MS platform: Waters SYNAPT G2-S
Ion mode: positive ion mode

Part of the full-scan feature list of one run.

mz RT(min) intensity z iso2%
547.005 18.10 1.4e2 - -
310.201 18.10 1.3e2 - -
516.538 18.12 1.8e2 - -
165.000 18.12 1.5e2 - -
762.224 18.12 1.5e2 - -
358.962 18.12 1.4e2 - -
356.965 18.14 3.3e2 - -
302.019 18.14 3.1e2 - -
835.239 18.14 2.9e2 - -
200.987 18.14 2.8e2 - -
732.137 18.14 2.0e2 - -
351.096 18.14 1.4e2 - -
354.939 18.14 1.4e2 - -
466.997 18.16 4.1e2 - -
356.961 18.16 3.2e2 - -
285.010 18.16 3.1e2 - -
280.978 18.16 3.0e2 - -
438.965 18.16 2.4e2 - -
400.955 18.16 2.0e2 - -
399.250 18.16 1.8e2 - -
779.158 18.16 1.8e2 - -
314.953 18.16 1.7e2 - -
833.226 18.17 3.8e2 - -
687.200 18.17 3.5e2 - -
327.007 18.17 3.1e2 - -
127.025 18.17 1.7e2 - -
129.102 18.17 1.6e2 - -
300.023 18.19 3.7e2 - -
171.147 18.19 2.5e2 - -
316.996 18.19 2.5e2 - -
781.141 18.19 2.0e2 - -
548.993 18.19 2.0e2 - -
401.216 18.19 1.8e2 - -
663.449 18.19 1.6e2 - -
624.955 18.19 1.4e2 - -
721.503 18.19 1.3e2 - -
436.941 18.21 4.3e2 1 -
466.002 18.21 3.2e2 - -
170.127 18.21 2.9e2 - -
354.287 18.21 2.6e2 - -
141.005 18.21 2.6e2 - -
556.954 18.21 2.2e2 - -
421.965 18.21 2.1e2 - -
836.237 18.21 1.9e2 - -
549.004 18.21 1.8e2 - -
166.052 18.21 1.6e2 - -
504.978 18.22 2.1e2 - -
407.001 18.22 1.5e2 - -
280.096 18.22 1.4e2 - -
520.952 18.22 1.3e2 - -
406.988 18.24 2.8e2 - -
416.930 18.24 2.2e2 - -
101.949 18.24 2.0e2 - -
482.997 18.24 1.9e2 - -
243.958 18.24 1.5e2 - -
156.965 18.26 2.1e2 - -
281.050 18.26 2.1e2 - -
226.971 18.26 1.4e2 - -
400.964 18.26 1.4e2 - -
541.988 18.28 2.2e2 - -
752.226 18.28 2.2e2 - -
344.976 18.28 1.8e2 - -
372.941 18.28 1.6e2 - -
203.061 18.32 2.4e2 - -
327.011 18.32 2.2e2 - -
399.250 18.32 2.0e2 - -
200.990 18.34 2.8e2 - -
199.977 18.34 2.6e2 - -
427.052 18.34 2.1e2 - -
225.024 18.34 1.9e2 - -
801.241 18.34 1.7e2 - -
260.001 18.34 1.4e2 - -
149.023 18.36 2.5e2 - -
310.009 18.36 2.1e2 - -
799.248 18.36 1.4e2 - -
268.300 18.37 4.5e2 - -
556.962 18.37 3.9e2 - -
173.078 18.37 1.9e2 - -
486.993 18.37 1.9e2 - -
200.970 18.39 2.5e2 - -
482.983 18.39 1.8e2 - -
570.593 18.39 1.6e2 - -
303.013 18.39 1.6e2 - -
623.989 18.39 1.4e2 - -
389.013 18.41 4.5e2 - -
481.973 18.41 3.7e2 - -
288.040 18.41 2.8e2 - -
346.309 18.41 1.7e2 - -
233.079 18.41 1.4e2 - -
182.014 18.41 1.4e2 - -
694.179 18.41 1.4e2 - -
761.217 18.42 4.3e2 - -
274.973 18.42 2.5e2 - -
423.196 18.42 1.8e2 - -
376.930 18.42 1.4e2 - -
482.953 18.42 1.3e2 - -
344.982 18.44 2.6e2 - -
100.971 18.44 2.4e2 - -
285.014 18.44 2.4e2 - -
255.979 18.44 1.6e2 - -
